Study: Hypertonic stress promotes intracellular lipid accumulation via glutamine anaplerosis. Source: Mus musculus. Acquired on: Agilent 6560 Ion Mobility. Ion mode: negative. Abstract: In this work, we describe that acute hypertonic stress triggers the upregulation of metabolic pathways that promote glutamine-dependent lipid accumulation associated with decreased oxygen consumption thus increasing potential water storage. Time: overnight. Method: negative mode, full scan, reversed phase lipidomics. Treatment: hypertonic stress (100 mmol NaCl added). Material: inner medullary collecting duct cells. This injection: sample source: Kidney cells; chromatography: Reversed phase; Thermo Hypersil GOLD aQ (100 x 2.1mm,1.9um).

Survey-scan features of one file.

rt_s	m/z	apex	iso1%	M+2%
771	1412.0469	8.8e3	100	-
772	1500.0902	2.6e4	-	-
772	1433.0699	1.9e4	76	37
772	1511.0558	1.9e4	-	-
772	833.5762	1.4e4	-	-
772	1487.1269	1.3e4	-	-
772	1525.0891	1.2e4	-	-
773	1462.1526	2.9e4	82	41
773	708.5450	2.8e4	-	-
773	1495.1094	1.9e4	-	-
773	1438.0581	1.6e4	103	-
773	1459.0851	1.0e4	92	-
774	1611.0851	3.0e4	98	-
774	1464.0559	1.4e4	101	-
774	891.5778	8.2e3	-	-
775	1585.0713	2.1e4	94	-
775	1631.1816	1.5e4	-	-
775	1396.0144	1.0e4	90	-
776	1490.0869	2.5e4	98	-
776	1422.0324	1.3e4	105	98
776	1594.1765	9.0e3	-	-
777	904.6056	2.9e4	60	-
777	1542.1248	2.8e4	-	-
777	1613.1024	2.1e4	-	-
777	663.6244	1.2e4	-	-
777	1625.1618	7.9e3	66	-
778	1655.1357	2.8e4	99	-
778	1629.1276	2.3e4	109	-
778	1558.1435	2.2e4	91	-
778	1584.1533	2.1e4	99	68
778	929.5366	1.6e4	48	-
778	1587.1050	1.5e4	-	-
778	819.5687	1.2e4	-	-
778	1568.1616	1.2e4	154	-
778	1398.0297	8.6e3	92	-
779	1570.1505	2.5e4	91	-
779	1596.1529	1.9e4	96	-
779	1450.0617	1.6e4	-	-
779	1456.0854	8.9e3	-	-
780	906.5862	2.8e4	49	-
780	1632.1878	2.6e4	107	62
780	1554.1262	2.4e4	-	-
780	1528.1165	2.2e4	-	-
780	1451.0848	1.3e4	115	-
781	648.4969	2.9e4	41	70
781	1440.0756	2.5e4	91	-
781	1505.1323	2.5e4	-	-
781	661.6127	1.6e4	49	-
781	1489.1450	1.4e4	-	-
781	1553.1045	9.7e3	-	-
782	1622.1664	1.7e4	-	-
782	1288.0541	1.4e4	97	-
782	1262.0394	1.2e4	92	-
782	612.5203	1.2e4	-	-
782	1648.1749	9.0e3	101	71
783	1515.1619	2.1e4	91	-
783	1521.1250	2.0e4	-	-
783	194.9890	9.5e3	-	-
783	687.4977	8.7e3	-	-
783	1376.1032	8.2e3	-	-
783	144.9918	8.1e3	-	-
783	1429.0983	8.1e3	-	-
784	1454.1100	2.9e4	79	45
784	1479.1091	2.3e4	-	-
784	1390.0630	1.5e4	91	92
784	1300.0733	1.3e4	78	-
784	594.5108	1.1e4	-	-
786	1579.1138	2.7e4	-	-
786	1681.1562	2.6e4	100	59
786	882.5987	2.4e4	54	-
786	1603.1139	2.2e4	96	-
787	1671.1384	3.0e4	103	74
787	1640.1546	2.7e4	-	-
787	1416.0756	1.9e4	93	70
787	1458.0879	1.9e4	90	-
787	850.5929	1.8e4	49	-
787	1657.1446	1.6e4	-	-
787	1563.0903	1.2e4	75	-
787	1659.1424	9.9e3	81	-
788	1697.1536	2.0e4	106	-
788	1587.0873	1.7e4	109	97
788	1675.1138	1.1e4	-	-
788	1649.0883	1.0e4	100	67
788	811.6122	8.1e3	-	-
789	1637.0986	2.4e4	94	-
789	593.4087	1.1e4	53	-
790	914.6438	1.9e4	49	-
790	693.6371	1.2e4	51	-
791	835.5900	3.0e4	-	-
791	832.5737	2.4e4	-	-
791	605.5864	1.7e4	-	-
791	679.6224	1.7e4	48	-
791	755.5420	1.6e4	-	-
791	113.0607	1.5e4	-	-
791	649.6120	1.3e4	-	-
792	859.5799	1.2e4	-	-
793	906.6200	2.7e4	60	-
793	824.5738	2.3e4	-	-
793	922.5783	2.1e4	61	-
793	858.5912	1.9e4	-	-
